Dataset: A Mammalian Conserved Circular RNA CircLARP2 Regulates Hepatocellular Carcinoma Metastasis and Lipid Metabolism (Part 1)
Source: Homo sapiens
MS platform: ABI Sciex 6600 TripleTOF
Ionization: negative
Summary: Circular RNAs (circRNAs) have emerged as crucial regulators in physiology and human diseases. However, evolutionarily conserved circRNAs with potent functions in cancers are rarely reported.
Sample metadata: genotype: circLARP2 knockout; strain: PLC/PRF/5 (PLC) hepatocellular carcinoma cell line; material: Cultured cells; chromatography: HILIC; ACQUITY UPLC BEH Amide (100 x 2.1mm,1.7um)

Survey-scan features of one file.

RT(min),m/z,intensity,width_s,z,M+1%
14.76,1026.6642,1.2e5,9,1,70
14.78,786.6374,3.2e5,18,1,53
14.78,226.9667,2.6e5,100,-,-
14.78,954.7588,1.7e5,9,1,49
14.78,913.7464,1.2e5,9,1,70
14.78,1000.6779,9.7e4,10,-,-
14.80,659.5418,3.9e5,8,1,45
14.80,1120.6688,2.7e5,13,1,56
14.80,906.6764,2.6e5,10,1,63
14.80,288.9377,1.9e5,100,1,19
14.80,1046.6662,1.6e5,11,1,49
14.80,933.6961,1.5e5,14,1,66
14.80,814.4943,1.3e5,8,1,56
14.80,974.6647,1.3e5,13,1,69
14.80,1114.6540,1.2e5,12,1,71
14.80,686.5611,1.1e5,9,1,38
14.80,974.7620,1.1e5,17,1,57
14.81,1052.6812,5.9e5,12,1,60
14.81,858.6850,1.7e5,29,-,-
14.81,695.5877,1.6e5,11,-,-
14.81,861.7051,1.4e5,22,-,-
14.81,1188.6561,1.2e5,13,1,59
14.81,283.2653,1.2e5,8,-,-
14.81,1085.7823,1.1e5,10,1,80
14.81,957.7700,1.0e5,10,1,60
14.83,980.7739,2.8e5,12,1,67
14.83,721.6022,2.5e5,7,1,49
14.83,1017.6854,1.8e5,10,1,64
14.83,966.7210,1.5e5,10,1,57
14.85,827.7048,6.8e5,10,1,54
14.85,1023.7022,6.2e5,11,1,67
14.85,877.6979,2.6e5,10,1,53
14.85,852.6532,1.3e5,9,1,59
14.85,1153.6604,1.2e5,11,1,66
14.85,1013.6726,1.2e5,11,1,53
14.85,904.7136,1.2e5,18,-,-
14.85,1182.6402,9.9e4,12,1,68
14.87,1091.6899,3.3e5,11,1,57
14.87,945.6848,1.8e5,11,1,46
14.87,1159.6776,1.6e5,11,1,53
14.87,1085.6742,1.5e5,11,1,73
14.89,983.7845,4.9e5,10,1,61
14.89,1051.7715,1.2e5,10,1,70
14.92,1013.7779,2.1e5,18,-,-
14.92,232.9154,1.6e5,49,-,-
14.94,709.6576,9.6e4,10,-,-
14.96,1009.8002,2.5e5,12,1,61
14.96,420.9086,1.8e5,48,-,-
14.96,336.9430,9.7e4,50,-,-
14.98,854.6689,5.2e5,10,1,58
14.98,668.6153,3.5e5,8,1,56
14.98,332.9234,1.7e5,97,-,-
14.98,922.6568,1.5e5,10,1,51
14.98,862.6949,1.3e5,11,1,51
14.98,468.8988,1.1e5,24,-,-
14.98,371.9025,1.1e5,53,-,-
14.99,310.9323,1.1e6,101,-,-
14.99,300.9034,2.1e5,47,-,-
14.99,664.6283,1.6e5,7,-,-
14.99,442.8961,1.5e5,15,-,-
14.99,264.9355,1.5e5,99,-,-
14.99,225.8978,1.3e5,24,-,-
14.99,699.6294,1.3e5,6,1,51
14.99,436.8790,1.2e5,44,-,-
14.99,288.9540,1.1e5,21,-,-
14.99,395.9102,1.0e5,15,-,-
15.01,672.6105,4.0e5,6,1,51
15.01,372.9031,1.9e5,99,-,-
15.01,636.6329,1.9e5,7,1,51
15.01,1048.7962,1.5e5,6,1,78
15.01,628.6066,1.4e5,6,1,51
15.01,308.9174,1.1e5,46,-,-
15.03,652.6278,1.2e6,6,1,49
15.03,306.9203,3.4e5,47,-,-
15.03,368.8911,2.1e5,45,-,-
15.03,642.5992,2.0e5,6,1,42
15.03,1006.7889,1.2e5,17,1,54
15.03,910.7408,1.1e5,6,1,58
15.03,1039.7948,1.1e5,22,1,48
15.03,962.7629,1.0e5,7,-,-
15.03,439.8902,9.9e4,47,-,-
15.05,674.6483,9.4e5,6,1,54
15.05,737.6451,7.7e5,5,1,38
15.05,788.6427,4.4e5,5,1,52
15.05,1037.7837,2.8e5,16,-,-
15.05,802.5621,2.3e5,7,1,51
15.05,588.9003,1.7e5,15,-,-
15.05,834.6318,1.3e5,5,-,-
15.05,504.8676,1.0e5,16,-,-
15.05,401.9271,9.7e4,14,-,-
15.07,896.6397,7.1e5,6,1,52
15.07,964.6277,2.8e5,7,1,50
15.07,1032.6134,1.3e5,6,1,54
15.07,985.7516,1.3e5,10,1,80
15.07,556.8838,1.3e5,16,-,-
15.07,1367.9089,1.2e5,6,1,69
15.07,1079.7530,1.2e5,7,-,-
15.08,874.6945,7.2e5,7,1,65
15.08,1011.7659,4.7e5,13,1,81
15.08,1370.2962,1.3e5,4,-,-
15.08,1088.6847,1.1e5,6,-,-
15.08,1362.2700,9.9e4,9,-,-
15.10,1020.6990,4.1e5,7,1,62
15.10,294.9545,1.9e5,99,-,-
15.10,878.6647,1.3e5,7,1,76
15.10,1478.2908,1.2e5,5,1,102
15.10,958.6106,1.2e5,6,-,-
15.10,731.5610,1.2e5,11,-,-
15.10,726.6636,1.1e5,6,1,55
15.12,952.7103,1.2e6,7,1,64
15.12,808.6159,1.1e6,11,1,57
15.12,776.5459,9.4e5,13,1,46
15.12,694.3166,5.7e5,9,1,48
15.12,793.5548,5.5e5,11,1,64
15.12,392.3916,4.2e5,7,1,40
15.12,695.9822,3.3e5,9,-,-
15.12,1038.7904,2.6e5,15,-,-
15.12,1534.3632,2.0e5,5,1,87
15.12,764.6014,1.9e5,7,1,64
15.12,752.5978,1.4e5,9,-,-
15.12,1026.7819,1.3e5,5,-,-
15.12,217.1126,1.2e5,46,-,-
15.12,732.5967,1.1e5,8,-,-
15.14,738.6650,1.1e6,9,1,58
15.14,733.6484,4.6e5,8,1,57
15.14,1412.2651,4.2e5,6,1,104
15.14,861.5453,1.6e5,11,1,43
15.14,778.5964,1.5e5,7,-,-
15.14,220.1470,1.4e5,7,-,-
15.14,600.6129,1.3e5,6,-,-
15.14,716.6226,1.3e5,8,-,-
15.14,820.5876,1.2e5,8,-,-
15.15,694.2928,7.2e5,6,-,-
15.15,694.9688,5.5e5,9,-,-
15.15,830.6101,3.9e5,7,1,41
15.15,824.5955,2.8e5,7,1,40
15.15,901.7103,2.4e5,16,-,-
15.15,1480.2507,2.2e5,6,1,98
15.15,942.8170,1.5e5,7,-,-
15.15,736.6477,1.2e5,7,-,-
15.17,1334.2484,1.1e6,9,1,92
15.17,203.0604,5.3e5,101,-,-
15.17,926.7261,1.9e5,15,1,85
15.17,1361.2682,1.9e5,9,-,-
15.17,1351.1829,1.7e5,7,1,86
15.17,362.9423,1.6e5,99,-,-
15.17,1417.9189,1.5e5,9,1,65
15.19,1014.7931,3.9e5,13,1,89
15.19,889.7408,2.3e5,11,1,59
15.19,728.5590,2.2e5,13,1,67
15.19,724.6478,1.9e5,9,-,-
15.19,278.9159,1.5e5,43,-,-
15.19,738.6029,1.0e5,8,-,-
15.21,988.7779,4.8e5,9,1,73
15.21,452.9248,4.7e5,45,-,-
15.21,817.6529,3.8e5,6,1,59
15.21,900.7107,2.8e5,15,-,-
15.21,520.9123,2.6e5,49,-,-
15.21,488.8964,1.9e5,29,-,-
15.21,440.8905,1.8e5,98,-,-
15.21,783.5282,1.6e5,8,-,-
15.21,508.8780,1.6e5,28,-,-
15.21,1040.8109,1.4e5,7,1,57
15.21,683.6433,1.3e5,5,-,-
15.21,556.8839,1.3e5,27,-,-
15.21,352.9216,1.3e5,91,-,-
15.21,482.8789,1.3e5,27,-,-
15.21,414.8912,1.2e5,44,-,-
15.21,1056.7662,1.1e5,6,-,-
15.21,336.9431,1.1e5,25,-,-
15.21,778.5531,1.1e5,14,-,-
15.21,1082.7791,1.0e5,7,-,-
15.21,356.9420,9.6e4,62,-,-
15.22,378.9199,9.5e5,98,-,-
15.22,384.9370,7.2e5,97,1,8
15.22,304.9153,5.9e5,99,-,-
15.22,446.9077,4.4e5,98,-,-
15.22,514.8952,2.7e5,45,-,-
15.22,218.9828,1.6e5,100,-,-
15.22,588.9003,1.5e5,27,-,-
15.22,436.8790,1.4e5,42,-,-
15.22,394.8929,1.1e5,82,-,-
15.22,927.6824,1.1e5,47,-,-
15.22,650.8711,9.7e4,26,-,-
15.24,306.9203,3.7e5,44,-,-
15.24,582.8827,1.7e5,29,-,-
15.24,400.9106,1.4e5,94,-,-
15.24,308.9173,1.3e5,44,-,-
15.24,504.8675,1.2e5,26,-,-
15.24,303.9147,1.0e5,48,-,-
15.24,254.9179,9.9e4,28,-,-
15.26,938.7627,4.5e5,9,1,63
15.26,710.6267,3.9e5,8,-,-
15.26,930.7213,3.4e5,11,1,63
15.26,232.9153,1.5e5,48,-,-
15.26,1006.7479,1.2e5,6,-,-
15.26,1444.9435,1.2e5,9,-,-
15.26,971.7849,1.1e5,8,1,64
15.26,998.7084,1.0e5,12,1,53
15.28,300.9034,2.4e5,44,-,-
15.28,439.8902,1.1e5,42,-,-
15.28,468.8988,1.1e5,31,-,-
15.28,1032.7636,9.8e4,9,1,54
15.29,964.7793,3.9e5,11,1,66
15.29,368.8911,2.1e5,44,-,-
15.31,997.8007,1.7e5,10,1,60
15.31,333.9396,1.3e5,67,-,-
15.31,510.8838,1.2e5,28,-,-
15.35,928.7409,1.2e5,23,1,53
15.35,288.9541,1.1e5,44,-,-
15.39,1317.8934,4.1e5,10,1,75
15.39,722.6705,3.7e5,7,1,42
15.39,374.9081,2.2e5,44,-,-
15.39,1339.8755,1.4e5,10,1,77
15.40,876.7110,2.6e5,11,1,67
15.40,1394.9238,2.4e5,17,-,-
15.40,1415.9057,1.1e5,9,1,62
15.42,700.6242,6.9e5,6,-,-
15.42,662.6489,6.1e5,6,-,-
15.42,710.6610,6.1e5,6,1,19
15.42,886.7401,2.9e5,6,1,54
15.42,726.6476,2.9e5,6,-,-
15.42,442.8959,1.7e5,44,-,-
15.42,822.6330,1.6e5,6,-,-
15.42,872.5678,1.2e5,45,-,-
15.44,1365.8903,8.5e5,10,1,81
15.44,902.7256,3.3e5,14,1,65
15.44,1433.8769,2.8e5,10,1,71
15.44,1501.8682,1.6e5,9,1,74
15.46,650.6486,8.6e5,6,1,46
15.46,713.6447,8.1e5,8,1,46
15.46,764.6420,4.6e5,6,1,50
15.46,778.5613,2.7e5,8,1,43
15.46,810.6324,1.9e5,8,1,61
15.48,666.6435,4.3e5,8,1,51
15.48,812.6592,1.9e5,11,1,59
15.48,371.9025,1.2e5,44,-,-
15.49,740.6813,1.7e5,10,1,55
15.49,734.6703,1.3e5,6,1,69
15.49,831.5987,1.1e5,140,-,-
15.51,1420.9409,4.2e5,16,-,-
15.51,664.6281,2.9e5,6,1,43
15.51,1441.9218,1.5e5,10,1,90
15.53,1391.9056,1.2e6,10,1,80
15.53,1459.8929,3.8e5,10,1,84
15.53,898.7390,1.7e5,6,1,52
15.53,982.7898,1.5e5,9,1,56
15.53,1449.8634,1.1e5,11,1,103
15.55,1527.8828,1.8e5,10,1,84
15.55,1453.8754,1.2e5,9,1,103
15.57,725.6448,8.0e5,8,1,52
15.57,662.6486,7.8e5,8,1,49
15.57,822.6324,2.1e5,7,1,67
15.57,692.6597,1.4e5,17,1,53
15.57,230.9565,1.1e5,44,-,-
15.57,752.6805,1.1e5,8,1,50
15.58,776.6418,4.2e5,8,1,53
15.58,790.5613,2.4e5,8,1,45
15.60,970.7550,1.9e5,14,1,63
15.60,738.6649,1.3e5,7,1,54
15.60,1008.8050,1.1e5,12,1,77
15.62,918.7207,5.0e5,11,1,51
15.62,986.7141,1.0e5,11,1,51
15.64,1417.9210,8.7e5,10,1,84
15.64,1485.9087,2.8e5,10,1,86
15.64,1553.8969,1.2e5,10,1,89
15.64,698.6609,1.2e5,5,-,-
15.66,1053.7875,3.6e5,8,1,62
15.66,1121.7749,1.7e5,8,1,57
15.66,650.6483,1.6e5,8,-,-
15.67,1012.7271,4.7e5,10,1,55
15.67,1331.9077,2.0e5,10,1,98
15.67,1148.7011,1.0e5,10,1,44
15.67,723.6182,1.0e5,12,1,51
15.69,1079.8033,5.0e5,9,1,70
15.69,749.6334,2.4e5,8,1,63
15.69,1147.7907,2.1e5,9,1,72
15.69,1080.7122,1.8e5,11,1,68
15.69,739.6049,1.5e5,8,1,75
15.69,1215.7785,1.0e5,10,1,70
15.69,951.7948,9.8e4,9,-,-
15.71,830.5952,2.0e5,141,-,-
15.73,1357.9236,1.0e6,10,1,80
15.73,1379.9054,3.3e5,10,1,76
15.75,1445.9530,7.5e5,13,1,75
15.75,1443.9373,4.7e5,10,1,89
15.75,1039.7980,4.4e5,12,1,69
15.75,1467.9382,1.7e5,16,1,96
15.75,225.8978,1.5e5,46,-,-
15.75,1037.8316,1.5e5,12,1,65
15.76,1511.9274,1.7e5,9,1,81
15.76,1107.7859,1.0e5,12,1,74
15.78,666.6434,1.4e5,6,1,55
15.78,1065.8152,1.0e5,15,1,69
15.80,1405.9216,4.0e5,9,1,80
15.80,706.6753,1.7e5,8,1,50
15.82,1434.9598,1.1e5,15,-,-
15.84,1471.9693,5.4e5,10,1,87
15.84,238.9324,2.6e5,45,-,-
15.84,299.9201,1.1e5,100,-,-
15.84,1042.8232,1.0e5,18,1,74
15.85,863.6957,9.6e5,5,1,65
15.85,856.6842,4.1e5,8,-,-
15.85,710.6698,2.5e5,6,1,44
15.85,931.6834,1.7e5,5,1,78
15.85,899.6728,1.6e5,6,1,61
15.85,1493.9545,1.3e5,10,1,90
15.85,924.6715,1.2e5,8,1,76
15.85,1729.4009,1.0e5,5,1,83
15.87,670.6305,5.3e5,6,1,49
15.87,909.7016,3.5e5,5,1,59
15.87,697.6494,2.1e5,6,1,39
15.87,1016.8098,1.7e5,9,1,75
15.87,748.6859,1.3e5,6,1,56
15.89,1409.9587,7.8e5,9,1,94
15.89,912.7543,1.4e5,5,1,56
15.91,1319.9068,2.9e5,9,1,91
15.91,1431.9394,2.2e5,8,1,92
15.91,1497.9833,1.8e5,10,1,98
15.91,221.1551,1.2e5,37,-,-
15.93,1367.9046,7.8e5,7,1,82
15.93,966.7930,2.8e5,9,1,69
15.93,1435.8922,2.2e5,14,1,82
15.94,739.6599,8.4e5,6,1,51
15.94,676.6636,7.3e5,5,1,45
15.94,293.1768,3.1e5,39,-,-
15.94,790.6572,2.7e5,6,1,45
15.94,836.6474,1.6e5,6,1,51
15.94,1591.8660,1.1e5,10,1,88
15.96,1461.9054,1.1e6,9,1,86
15.96,1455.8909,3.9e5,8,1,93
15.96,1529.8957,3.8e5,7,1,81
15.96,1451.8761,2.7e5,7,1,74
15.96,1523.8776,2.2e5,7,1,74
15.96,992.8092,1.8e5,9,1,56
15.96,1597.8875,1.3e5,7,1,83
15.96,311.0207,1.0e5,23,-,-
15.98,999.8143,3.1e5,9,1,61
15.98,1436.9829,2.0e5,8,-,-
16.00,1459.9753,1.3e5,9,1,84
16.00,928.7402,1.2e5,15,1,56
16.00,698.4734,9.6e4,8,1,40
16.01,1469.9537,2.8e5,11,1,100
16.01,1025.8299,2.2e5,8,1,62
16.03,1487.9222,1.1e6,9,1,81
16.03,1481.9044,4.1e5,9,1,100
16.03,1549.8923,2.4e5,9,1,83
16.03,1477.8900,2.2e5,11,1,108
16.03,401.0791,1.7e5,31,1,29
16.03,1545.8740,9.7e4,13,-,-
16.05,1555.9105,3.9e5,10,1,75
16.05,1623.8989,1.0e5,11,1,83
16.07,1504.9073,2.1e5,13,1,86
16.07,698.9756,1.3e5,8,-,-
16.09,849.6782,1.1e5,7,1,63
16.11,229.9376,1.1e5,76,-,-
16.12,1513.9393,7.9e5,10,1,84
16.12,1507.9215,2.6e5,9,1,91
16.12,1581.9277,2.5e5,10,1,85
16.12,1503.9025,2.0e5,11,-,-
16.12,1333.9208,1.2e5,11,-,-
16.12,847.6638,9.6e4,12,1,81
16.14,1575.9095,1.6e5,10,1,81
16.14,1649.9156,9.8e4,7,1,101
16.16,1359.9377,1.1e6,9,1,89
16.16,714.6564,1.3e5,6,1,43
16.18,724.6851,3.2e5,6,1,53
16.18,1381.9205,2.9e5,9,1,80
16.18,265.1489,2.8e5,132,-,-
16.18,1436.9729,2.7e5,14,-,-
16.18,1470.9248,1.2e5,8,-,-
16.20,1495.9673,2.0e5,15,1,89
16.20,694.6748,1.3e5,6,1,60
16.21,1471.9682,9.4e5,10,1,93
16.21,1475.9181,2.7e5,10,1,99
16.21,1539.9585,2.6e5,10,1,87
16.21,1543.9104,1.3e5,10,1,100
16.25,1462.9935,1.4e5,11,1,55
16.25,736.6856,1.4e5,6,1,45
16.25,1492.9137,1.2e5,8,1,96
16.27,1081.8179,6.7e5,6,1,61
16.27,1501.9260,3.0e5,7,1,115
16.27,1149.8063,2.5e5,7,1,58
16.27,1497.9826,2.2e5,10,1,78
16.27,1569.9268,1.4e5,6,1,117
16.27,953.8091,1.2e5,9,1,66
16.27,1003.8009,1.2e5,6,1,78
16.29,1039.8464,7.2e5,9,1,63
16.29,1499.9995,4.3e5,9,1,84
16.29,236.1059,1.8e5,48,-,-
16.29,1107.8326,1.5e5,7,1,68
16.29,446.9073,1.2e5,16,-,-
16.29,452.9244,1.1e5,13,-,-
16.30,1459.9685,3.9e5,6,1,86
16.30,1065.8621,1.8e5,10,1,82
16.30,1527.9548,1.1e5,4,1,106
16.32,777.6641,1.7e5,6,1,44
16.32,972.7682,1.4e5,9,1,56
16.34,1395.9349,1.1e6,9,1,84
16.34,1463.9197,2.6e5,13,1,69
